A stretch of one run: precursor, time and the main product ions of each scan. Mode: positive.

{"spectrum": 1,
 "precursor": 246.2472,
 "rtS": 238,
 "ions": [[227.184, 100], [107.093, 56], [85.110, 52], [228.243, 41], [151.039, 36], [190.975, 30], [182.871, 29], [130.083, 27], [165.060, 26], [195.020, 23], [216.002, 23], [88.084, 22], [161.011, 22], [137.981, 21], [164.159, 21], [234.893, 21], [128.987, 20], [183.001, 19]]}

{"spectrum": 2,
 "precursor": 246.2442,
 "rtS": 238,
 "ions": [[246.246, 100], [106.093, 12], [228.241, 6], [83.092, 5], [99.034, 5], [131.973, 5], [140.150, 4], [200.948, 4], [102.099, 4], [188.997, 4], [182.162, 3], [125.097, 3], [84.097, 3], [118.003, 3]]}

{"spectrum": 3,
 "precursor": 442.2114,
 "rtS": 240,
 "ions": [[442.214, 100], [353.179, 97], [137.066, 64], [308.071, 56], [267.173, 39], [351.089, 33], [353.691, 29], [344.663, 19], [264.149, 19], [309.080, 13], [386.316, 13], [261.260, 11], [417.103, 11], [354.194, 10], [293.128, 9], [303.115, 9], [235.121, 9], [352.094, 9], [252.150, 9], [111.093, 8], [343.064, 8], [345.166, 8], [145.034, 8], [323.091, 8], [353.110, 8], [190.078, 7], [295.088, 7], [309.128, 7], [147.047, 7], [163.048, 7], [176.154, 7], [181.054, 7], [287.105, 7], [390.059, 7], [196.954, 7], [241.097, 7]]}

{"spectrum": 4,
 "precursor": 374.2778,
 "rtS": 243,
 "ions": [[355.267, 100], [374.276, 40], [356.272, 39], [247.174, 24], [231.169, 20], [199.152, 18], [147.119, 18], [185.137, 17], [193.127, 16], [261.182, 16], [211.152, 16], [131.090, 15], [303.187, 12], [339.000, 11], [133.104, 10], [197.134, 10], [161.116, 9], [159.095, 9], [213.166, 9], [189.172, 9], [119.091, 8], [145.104, 8], [217.168, 8], [229.160, 7], [233.162, 7], [281.093, 7], [312.264, 7], [313.926, 7], [357.271, 7], [124.082, 7], [160.125, 7], [158.107, 7], [350.133, 7], [165.132, 7], [242.209, 7], [248.166, 7]]}

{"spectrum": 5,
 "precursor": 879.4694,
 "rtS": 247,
 "ions": [[879.465, 100], [631.310, 74], [507.240, 55], [632.326, 40], [508.239, 24], [177.061, 20], [434.204, 18], [448.228, 18], [375.197, 12], [390.222, 11], [633.316, 9], [423.213, 8], [506.225, 8], [439.179, 8], [732.629, 8], [225.126, 7], [356.165, 7], [545.927, 7], [877.473, 7], [737.884, 7], [386.185, 7], [389.231, 7], [539.192, 7], [605.734, 7], [757.057, 7], [318.197, 7], [699.442, 7], [755.394, 7], [408.384, 6], [464.674, 6], [471.716, 6], [332.986, 6], [411.184, 6], [631.235, 6], [440.197, 6], [464.229, 6]]}

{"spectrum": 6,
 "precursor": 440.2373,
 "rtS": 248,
 "ions": [[177.060, 100], [145.031, 44], [440.235, 39], [124.082, 30], [125.088, 29], [308.071, 27], [432.238, 25], [431.242, 23], [178.063, 22], [309.069, 17], [351.076, 14], [95.091, 13], [356.261, 12], [343.172, 12], [431.731, 12], [309.224, 11], [436.440, 11], [265.172, 10], [351.780, 10], [375.192, 10], [366.286, 10], [276.225, 10], [370.194, 10], [207.096, 9], [358.269, 9], [236.039, 9], [260.319, 9], [325.106, 9], [123.124, 8], [145.066, 8], [277.123, 8], [302.168, 8], [345.176, 8], [368.904, 8], [368.993, 8], [183.098, 8]]}

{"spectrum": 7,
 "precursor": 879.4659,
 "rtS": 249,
 "ions": [[879.469, 100], [631.314, 43], [507.235, 23], [632.312, 19], [508.242, 14], [434.208, 8], [506.233, 8], [435.217, 5], [877.450, 5], [633.316, 4], [390.221, 4], [449.222, 4], [343.167, 4], [375.193, 3], [509.245, 3], [462.242, 3], [448.222, 3], [177.059, 3], [282.135, 3], [703.331, 3], [755.381, 3], [494.231, 2], [344.177, 2], [634.321, 2], [390.097, 2], [506.194, 2], [175.078, 2], [445.273, 2], [595.305, 2], [376.199, 2]]}

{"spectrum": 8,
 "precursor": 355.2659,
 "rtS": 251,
 "ions": [[355.266, 100], [159.124, 25], [145.108, 20], [217.163, 18], [147.121, 18], [173.137, 18], [135.123, 17], [161.138, 17], [207.144, 14], [107.091, 13], [121.107, 12], [115.057, 12], [189.136, 12], [145.092, 11], [213.176, 11], [185.135, 10], [321.886, 10], [195.142, 10], [223.177, 9], [245.160, 9], [285.192, 9], [149.123, 8], [174.026, 8], [317.349, 8], [334.016, 8], [123.124, 8], [168.094, 8], [239.190, 7], [243.097, 7], [122.115, 7], [287.152, 7], [345.154, 7], [79.064, 7], [95.093, 7], [227.167, 7], [273.195, 7]]}

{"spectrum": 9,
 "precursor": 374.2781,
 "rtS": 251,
 "ions": [[355.266, 100], [374.280, 20], [331.218, 15], [255.216, 13], [337.254, 12], [175.154, 9], [213.176, 9], [165.072, 9], [133.104, 8], [199.150, 8], [149.143, 8], [132.110, 7], [207.142, 7], [318.685, 7], [349.099, 7], [121.108, 7], [262.191, 7], [245.149, 6], [136.114, 6], [247.177, 6], [321.145, 6], [167.109, 6], [201.774, 6], [310.202, 6], [155.086, 6], [222.160, 6], [345.206, 6], [147.121, 6], [152.155, 6], [191.110, 6], [211.161, 6], [307.993, 6], [143.096, 5], [180.016, 5], [285.165, 5], [335.026, 5]]}

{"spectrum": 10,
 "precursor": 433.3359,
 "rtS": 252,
 "ions": [[431.224, 100], [149.137, 17], [332.798, 13], [271.063, 12], [329.131, 12], [339.063, 11], [266.991, 11], [371.698, 11], [317.038, 10], [355.254, 10], [251.004, 10], [395.964, 10], [415.043, 10], [391.472, 9], [133.110, 9], [210.059, 9], [362.287, 9], [109.109, 9], [299.230, 9], [312.927, 9], [145.027, 8], [254.199, 8], [302.850, 8], [375.124, 8], [396.300, 8], [213.172, 8], [226.164, 8], [234.975, 8], [162.114, 7], [344.082, 7], [128.940, 7], [240.246, 7], [270.188, 7], [279.205, 7], [328.974, 7], [342.068, 7]]}

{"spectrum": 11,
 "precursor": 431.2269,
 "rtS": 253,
 "ions": [[431.225, 100], [429.267, 11], [397.313, 9], [118.010, 8], [409.009, 8], [107.056, 7], [227.126, 7], [96.098, 7], [263.127, 7], [382.919, 6], [163.144, 6], [122.110, 5], [237.028, 5], [365.986, 5], [397.228, 5], [200.097, 5], [294.144, 5], [401.071, 5], [196.103, 5], [291.080, 5], [115.936, 4], [187.023, 4], [237.120, 4], [256.214, 4], [271.205, 4], [358.229, 4], [399.329, 4], [423.464, 4], [131.085, 4], [269.184, 4], [381.150, 4], [389.005, 4], [135.121, 4], [176.124, 4], [181.046, 4], [237.099, 4]]}

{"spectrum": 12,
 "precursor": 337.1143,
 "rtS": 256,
 "ions": [[337.109, 100], [331.205, 13], [190.935, 10], [299.151, 10], [328.106, 9], [138.095, 9], [165.983, 9], [125.083, 8], [259.156, 8], [107.050, 7], [127.012, 7], [216.072, 7], [237.024, 7], [274.948, 7], [173.017, 7], [242.958, 6], [296.010, 6], [324.152, 6], [291.894, 6], [166.099, 6], [196.946, 6], [204.024, 6], [278.246, 6], [314.925, 6], [321.877, 6], [335.222, 6], [87.049, 5], [196.032, 5], [331.100, 5], [300.177, 5], [152.995, 5], [173.066, 5], [178.028, 5], [315.091, 5], [84.966, 5], [312.093, 5]]}

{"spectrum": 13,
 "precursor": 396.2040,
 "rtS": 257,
 "ions": [[289.155, 100], [396.200, 24], [290.155, 20], [229.141, 18], [291.159, 17], [107.056, 15], [152.073, 12], [125.095, 11], [290.075, 11], [362.073, 10], [381.121, 10], [161.135, 10], [339.273, 10], [118.996, 9], [358.230, 9], [304.933, 9], [330.105, 9], [246.116, 9], [344.722, 9], [150.936, 9], [175.104, 9], [394.194, 9], [164.005, 8], [166.044, 8], [228.860, 8], [260.111, 8], [330.725, 8], [339.238, 8], [217.000, 8], [269.209, 8], [284.043, 8], [335.192, 8], [209.965, 7], [314.006, 7], [322.905, 7], [333.159, 7]]}

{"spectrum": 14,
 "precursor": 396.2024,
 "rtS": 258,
 "ions": [[289.155, 100], [107.053, 23], [229.131, 18], [290.168, 15], [95.091, 14], [260.120, 11], [290.104, 10], [394.189, 9], [199.097, 9], [340.017, 9], [143.095, 8], [321.271, 8], [356.340, 8], [303.112, 8], [97.979, 8], [271.098, 8], [291.166, 8], [191.031, 7], [317.054, 7], [371.069, 7], [302.161, 7], [166.089, 6], [373.657, 6], [79.057, 6], [355.896, 6], [186.120, 6], [212.095, 5], [330.172, 5], [344.125, 5], [377.019, 5], [86.102, 5], [105.075, 5], [200.110, 5], [263.156, 5], [342.192, 5], [136.925, 5]]}

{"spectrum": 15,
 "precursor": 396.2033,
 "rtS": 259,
 "ions": [[289.157, 100], [229.136, 38], [396.198, 27], [290.161, 16], [107.057, 15], [128.003, 10], [261.159, 9], [115.968, 8], [239.083, 8], [394.208, 7], [394.255, 7], [354.210, 7], [216.106, 7], [337.211, 7], [287.121, 7], [84.016, 6], [259.127, 6], [351.141, 6], [125.991, 6], [134.069, 6], [166.088, 6], [288.812, 6], [290.120, 6], [174.092, 6], [226.085, 6], [244.152, 6], [379.233, 6], [381.296, 6], [343.010, 5], [363.313, 5], [378.851, 5], [230.144, 5], [254.017, 5], [262.118, 5], [373.429, 5], [154.082, 5]]}

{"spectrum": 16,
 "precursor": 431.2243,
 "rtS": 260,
 "ions": [[431.226, 100], [91.894, 12], [429.187, 7], [237.108, 6], [310.365, 6], [289.118, 5], [421.285, 5], [228.097, 5], [359.267, 5], [337.244, 5], [370.661, 4], [337.162, 4], [367.105, 4], [429.218, 4], [215.056, 4], [428.251, 4], [91.062, 4], [243.154, 4], [293.970, 4], [349.287, 4], [387.385, 4], [124.090, 3], [187.942, 3], [206.937, 3], [209.116, 3], [251.184, 3], [346.953, 3], [249.112, 3], [363.693, 3], [403.142, 3], [417.284, 3], [223.153, 3], [249.158, 3], [281.999, 3], [169.094, 3], [189.172, 3]]}

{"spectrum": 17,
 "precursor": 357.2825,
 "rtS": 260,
 "ions": [[357.282, 100], [275.202, 16], [161.132, 14], [201.167, 14], [98.082, 13], [339.238, 13], [355.263, 11], [206.934, 11], [79.063, 9], [109.113, 9], [145.111, 8], [187.144, 8], [221.073, 8], [127.084, 8], [147.129, 8], [311.108, 8], [221.855, 8], [99.997, 7], [279.072, 7], [190.169, 7], [204.070, 7], [337.260, 7], [347.086, 7], [121.107, 6], [175.111, 6], [295.924, 6], [198.139, 6], [187.081, 6], [267.126, 6], [298.166, 6], [163.151, 6], [239.183, 6], [295.109, 6], [329.896, 6], [253.132, 5], [257.233, 5]]}

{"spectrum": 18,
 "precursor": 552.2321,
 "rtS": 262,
 "ions": [[529.213, 100], [413.235, 68], [511.206, 48], [431.244, 44], [530.215, 38], [414.246, 31], [513.202, 17], [281.111, 17], [395.234, 15], [235.163, 13], [493.200, 13], [494.203, 13], [269.114, 12], [512.072, 12], [81.080, 11], [331.156, 10], [415.239, 10], [528.226, 10], [369.217, 9], [433.254, 9], [457.211, 9], [512.205, 9], [441.244, 9], [539.981, 9], [552.233, 9], [449.228, 8], [161.129, 8], [177.063, 8], [110.064, 8], [494.158, 8], [520.972, 8], [536.317, 8], [272.093, 8], [333.970, 8], [164.989, 7], [499.158, 7]]}

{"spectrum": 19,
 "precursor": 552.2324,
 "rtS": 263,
 "ions": [[529.216, 100], [395.231, 62], [413.244, 54], [511.210, 43], [431.251, 38], [493.199, 33], [414.239, 22], [530.222, 21], [449.263, 20], [512.208, 18], [432.252, 16], [531.214, 14], [491.023, 13], [494.187, 13], [172.941, 11], [269.114, 11], [251.093, 11], [484.270, 10], [135.084, 10], [355.283, 10], [504.901, 9], [163.154, 9], [267.072, 9], [355.124, 9], [403.117, 9], [359.171, 8], [396.226, 8], [417.144, 8], [477.523, 8], [253.112, 8], [309.029, 8], [349.058, 8], [431.127, 8], [438.736, 8], [477.219, 8], [552.234, 8]]}

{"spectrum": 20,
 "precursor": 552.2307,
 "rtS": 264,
 "ions": [[529.215, 100], [413.237, 39], [530.217, 30], [511.205, 25], [493.192, 22], [431.250, 18], [414.241, 15], [395.226, 12], [512.204, 10], [552.233, 8], [494.200, 8], [531.209, 6], [449.258, 5], [350.065, 4]]}

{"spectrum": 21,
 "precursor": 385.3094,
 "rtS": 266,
 "ions": [[385.315, 100], [159.124, 15], [239.188, 14], [81.078, 12], [135.123, 11], [253.196, 11], [107.088, 10], [119.095, 9], [241.200, 9], [332.724, 9], [97.073, 9], [236.859, 9], [267.059, 9], [109.113, 8], [267.171, 8], [367.292, 8], [178.109, 8], [186.137, 8], [207.190, 8], [255.223, 8], [298.133, 8], [302.256, 8], [156.098, 8], [157.106, 8], [213.137, 8], [120.094, 7], [245.195, 7], [192.981, 7], [213.162, 7], [214.159, 7], [365.177, 7], [84.094, 7], [117.125, 7], [158.091, 7], [282.242, 7], [365.318, 7]]}

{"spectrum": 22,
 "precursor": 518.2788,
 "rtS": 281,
 "ions": [[467.269, 100], [495.266, 45], [413.237, 37], [431.246, 36], [449.259, 29], [496.274, 23], [414.244, 23], [463.297, 13], [432.255, 12], [468.276, 12], [468.255, 11], [498.206, 10], [395.234, 8], [366.071, 8], [437.255, 8], [161.134, 7], [464.294, 7], [189.082, 7], [377.240, 7], [177.072, 7], [475.023, 7], [513.731, 7], [359.173, 6], [419.265, 6], [500.318, 6], [288.009, 6], [490.287, 6], [491.316, 6], [515.337, 6], [276.891, 6], [435.230, 6], [227.192, 6], [357.656, 6], [485.288, 6], [442.263, 5], [469.004, 5]]}

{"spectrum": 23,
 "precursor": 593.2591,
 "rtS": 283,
 "ions": [[343.168, 100], [303.174, 99], [180.107, 93], [344.170, 64], [591.317, 37], [181.109, 21], [164.078, 20], [304.179, 20], [466.232, 14], [555.232, 10], [124.081, 10], [319.185, 9], [343.117, 9], [279.140, 8], [568.014, 8], [554.779, 7], [557.311, 7], [509.460, 7], [534.960, 7], [183.106, 6], [321.074, 6], [391.840, 6], [511.118, 6], [541.076, 6], [546.050, 6], [468.224, 6], [468.259, 6], [541.200, 6], [190.913, 6], [275.044, 6], [369.033, 6], [151.079, 6], [270.139, 6], [493.252, 6], [589.289, 6], [415.253, 5]]}

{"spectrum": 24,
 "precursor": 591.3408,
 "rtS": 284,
 "ions": [[343.167, 100], [303.173, 68], [180.106, 56], [589.301, 37], [124.080, 20], [344.173, 19], [466.226, 17], [304.181, 17], [563.292, 12], [140.076, 10], [376.015, 10], [450.194, 10], [573.320, 10], [588.286, 10], [293.873, 9], [346.190, 9], [164.069, 9], [333.178, 9], [440.131, 9], [464.217, 9], [301.165, 8], [302.167, 8], [345.204, 8], [449.732, 8], [93.077, 8], [265.138, 8], [505.808, 8], [568.304, 8], [468.242, 8], [514.207, 8], [545.039, 8], [222.988, 7], [240.047, 7], [345.166, 7], [187.088, 7], [348.205, 7]]}

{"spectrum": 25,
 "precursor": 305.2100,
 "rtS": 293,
 "ions": [[305.212, 100], [273.914, 11], [232.058, 10], [183.033, 9], [165.004, 9], [196.131, 9], [271.703, 9], [215.945, 8], [292.170, 8], [272.161, 8], [99.992, 7], [272.125, 7], [294.925, 7], [138.082, 7], [254.074, 6], [90.984, 6], [263.006, 6], [278.048, 6], [296.204, 6], [153.093, 5], [286.133, 5]]}

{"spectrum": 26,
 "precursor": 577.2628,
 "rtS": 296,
 "ions": [[513.215, 100], [514.230, 63], [531.228, 44], [415.253, 43], [495.208, 39], [397.248, 25], [434.260, 24], [433.260, 19], [513.262, 17], [451.272, 17], [536.245, 16], [496.215, 14], [416.262, 13], [523.277, 13], [234.904, 12], [549.253, 12], [414.141, 10], [483.669, 10], [515.221, 10], [249.084, 10], [370.085, 10], [395.348, 10], [528.644, 9], [177.167, 9], [133.097, 9], [416.053, 8], [537.374, 8], [109.094, 8], [369.244, 8], [399.270, 8], [465.099, 8], [95.091, 7], [513.041, 7], [195.962, 7], [247.094, 7], [283.108, 7]]}

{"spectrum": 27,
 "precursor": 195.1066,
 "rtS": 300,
 "ions": [[167.075, 100], [195.109, 40], [135.050, 26], [77.093, 14], [97.085, 13], [184.071, 13], [142.972, 9], [162.090, 9], [163.089, 9], [179.108, 9], [192.119, 9], [190.998, 8], [136.054, 7], [184.035, 6], [152.956, 6], [121.036, 5], [160.993, 5]]}

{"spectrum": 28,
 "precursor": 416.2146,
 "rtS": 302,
 "ions": [[119.091, 100], [135.086, 14], [120.095, 14], [107.090, 8], [399.325, 6], [133.070, 4]]}

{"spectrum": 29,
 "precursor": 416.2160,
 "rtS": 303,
 "ions": [[119.091, 100], [135.086, 16], [120.096, 9], [133.071, 6], [145.110, 6], [136.091, 6], [281.146, 4], [106.941, 4]]}

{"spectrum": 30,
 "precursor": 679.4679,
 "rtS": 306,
 "ions": [[679.465, 100], [674.945, 17], [677.507, 15], [616.303, 13], [392.176, 12], [677.814, 12], [414.061, 12], [628.666, 12], [639.302, 11], [532.385, 10], [128.996, 10], [177.049, 9], [469.675, 9], [610.566, 9], [159.090, 9], [243.071, 9], [538.473, 9], [657.773, 8], [677.560, 8], [677.434, 8], [264.269, 8], [421.183, 8], [591.039, 8], [618.211, 8], [215.124, 8], [271.123, 8], [399.056, 8], [538.138, 8], [538.520, 8], [572.983, 8], [596.290, 8], [241.016, 7], [317.833, 7], [518.986, 7], [537.541, 7], [649.007, 7]]}

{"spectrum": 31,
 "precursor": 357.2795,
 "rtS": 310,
 "ions": [[357.284, 100], [161.140, 22], [175.152, 14], [199.154, 14], [133.070, 13], [283.043, 12], [163.144, 12], [135.126, 11], [261.210, 11], [177.166, 11], [247.949, 11], [313.988, 11], [355.292, 11], [90.990, 10], [333.018, 10], [339.017, 10], [340.230, 10], [269.182, 9], [158.995, 9], [207.139, 9], [341.021, 9], [81.071, 9], [177.130, 9], [201.162, 9], [211.155, 9], [189.118, 8], [221.159, 8], [305.208, 8], [329.969, 8], [339.224, 8], [209.154, 8], [332.218, 8], [335.028, 8], [244.208, 7], [253.226, 7], [268.081, 7]]}

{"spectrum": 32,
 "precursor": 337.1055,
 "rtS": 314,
 "ions": [[337.108, 100], [257.061, 8], [335.228, 8], [284.069, 8], [98.990, 7], [116.074, 7], [105.076, 7], [256.084, 7], [319.110, 7], [315.002, 7], [126.096, 6], [139.079, 6], [277.875, 6], [317.229, 6], [109.105, 6], [259.158, 6], [308.291, 6], [194.084, 5], [136.923, 5], [198.960, 5], [167.010, 5], [254.912, 5], [123.016, 5], [224.058, 5], [274.094, 5], [228.916, 5], [326.166, 4], [251.178, 4]]}

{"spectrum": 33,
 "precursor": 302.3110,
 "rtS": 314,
 "ions": [[302.308, 100], [300.284, 13], [210.970, 8], [271.926, 8], [271.130, 8], [253.110, 7], [184.952, 6], [240.012, 6], [267.938, 6], [281.164, 6], [291.132, 6], [247.000, 5], [121.105, 5], [245.071, 5], [84.964, 5], [145.103, 5], [298.067, 5], [106.096, 5], [281.050, 5], [211.120, 4], [299.017, 4], [285.175, 4], [299.152, 4]]}

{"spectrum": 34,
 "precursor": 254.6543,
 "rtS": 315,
 "ions": [[234.141, 100], [225.141, 39], [207.126, 22], [143.057, 21], [107.091, 19], [184.099, 19], [251.103, 16], [243.142, 15], [157.074, 14], [171.089, 13], [186.097, 13], [131.093, 12], [83.093, 11], [114.037, 10], [159.004, 10], [213.088, 10], [216.135, 10], [191.104, 10], [126.047, 9], [184.073, 9], [131.939, 9], [172.077, 9], [175.022, 9], [178.101, 9], [138.112, 9], [179.111, 9], [180.028, 9], [136.938, 8], [159.088, 8], [215.120, 8], [239.102, 8], [195.050, 8]]}

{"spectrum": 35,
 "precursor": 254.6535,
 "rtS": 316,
 "ions": [[234.143, 100], [225.134, 54], [109.109, 18], [107.089, 12], [207.121, 12], [115.984, 11], [237.195, 11], [145.050, 11], [185.137, 11], [198.117, 11], [205.114, 11], [223.149, 10], [118.003, 9], [169.021, 9], [177.092, 9], [154.947, 9], [158.064, 9], [184.095, 9], [211.958, 9], [140.053, 8], [187.100, 8], [216.129, 8], [83.088, 8], [172.093, 8], [193.164, 8], [92.063, 8], [161.093, 8], [155.023, 7], [163.156, 7], [188.097, 7], [239.099, 7], [191.045, 7], [201.165, 7], [237.950, 7], [197.027, 7], [211.150, 7]]}

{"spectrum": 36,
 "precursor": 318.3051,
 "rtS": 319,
 "ions": [[318.305, 100], [282.272, 16], [150.068, 15], [301.298, 15], [304.906, 12], [300.684, 12], [173.053, 11], [216.928, 10], [286.162, 9], [307.138, 9], [217.018, 9], [127.085, 9], [274.911, 9], [312.967, 8], [173.013, 8], [221.041, 8], [247.018, 8], [308.895, 8], [277.142, 7], [277.186, 7], [253.065, 7], [97.107, 7], [149.065, 7], [182.961, 7], [203.184, 7], [216.000, 6], [229.080, 6], [283.276, 6], [172.020, 6], [268.955, 6], [214.913, 5], [298.276, 5]]}

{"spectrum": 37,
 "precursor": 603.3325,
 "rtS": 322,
 "ions": [[299.262, 100], [518.282, 41], [188.096, 41], [584.324, 32], [566.309, 24], [152.077, 20], [300.261, 20], [106.071, 18], [170.088, 18], [341.316, 16], [431.221, 12], [519.289, 12], [586.307, 11], [165.087, 10], [560.576, 10], [166.924, 10], [540.223, 10], [603.333, 10], [263.947, 10], [343.093, 10], [344.272, 10], [570.854, 10], [220.032, 9], [359.920, 9], [92.057, 9], [359.721, 9], [599.034, 9], [601.292, 9], [127.026, 8], [202.031, 8], [482.992, 8], [208.024, 8], [435.119, 8], [521.286, 8], [548.322, 8], [216.070, 8]]}

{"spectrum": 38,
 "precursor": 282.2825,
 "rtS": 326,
 "ions": [[282.278, 100], [252.270, 15], [267.009, 7], [97.068, 7], [228.186, 6], [97.110, 6], [136.936, 6], [228.972, 6], [121.077, 6], [197.092, 5], [253.271, 5], [109.108, 5], [227.051, 5], [254.938, 5], [259.924, 5], [271.095, 5], [121.107, 5], [237.115, 5], [99.993, 4], [170.983, 4], [171.124, 4], [154.948, 4], [219.078, 4], [255.128, 4], [280.265, 4], [178.937, 4], [256.014, 4], [144.079, 4], [238.046, 4], [266.069, 4], [214.925, 3], [265.241, 3], [177.099, 3], [188.976, 3], [241.160, 3], [246.997, 3]]}

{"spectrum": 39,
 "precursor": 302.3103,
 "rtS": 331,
 "ions": [[282.283, 100], [302.311, 43], [283.288, 39], [284.297, 32], [252.271, 12], [95.092, 9], [285.301, 9], [264.277, 7], [212.213, 6], [243.146, 6], [123.123, 6], [285.253, 5], [211.207, 5], [109.112, 4], [193.978, 4], [279.323, 4], [97.113, 4], [254.289, 4]]}

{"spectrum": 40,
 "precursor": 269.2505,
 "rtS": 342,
 "ions": [[269.251, 100], [233.232, 95], [87.052, 75], [95.093, 75], [121.107, 73], [135.123, 56], [97.107, 45], [107.092, 35], [101.067, 33], [81.079, 29], [109.108, 29], [123.123, 27], [251.242, 27], [163.152, 24], [252.249, 20], [234.235, 19], [217.200, 19], [111.122, 17], [82.081, 16], [126.105, 15], [137.140, 15], [99.087, 15], [93.077, 13], [79.060, 12], [151.157, 11], [137.111, 10], [167.994, 10], [248.101, 10], [169.994, 10], [245.220, 10], [108.099, 10], [155.150, 10], [193.170, 9], [227.129, 9], [232.105, 9], [149.102, 9]]}

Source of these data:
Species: Homo sapiens
Mass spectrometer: impact
Study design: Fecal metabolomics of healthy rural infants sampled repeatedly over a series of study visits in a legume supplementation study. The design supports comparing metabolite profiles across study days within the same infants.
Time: day 12
Clinical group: healthy
Extract: ethanol-water (9:1)
Method: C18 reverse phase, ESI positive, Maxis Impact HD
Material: feces
Dataset: Malawi Legume Study
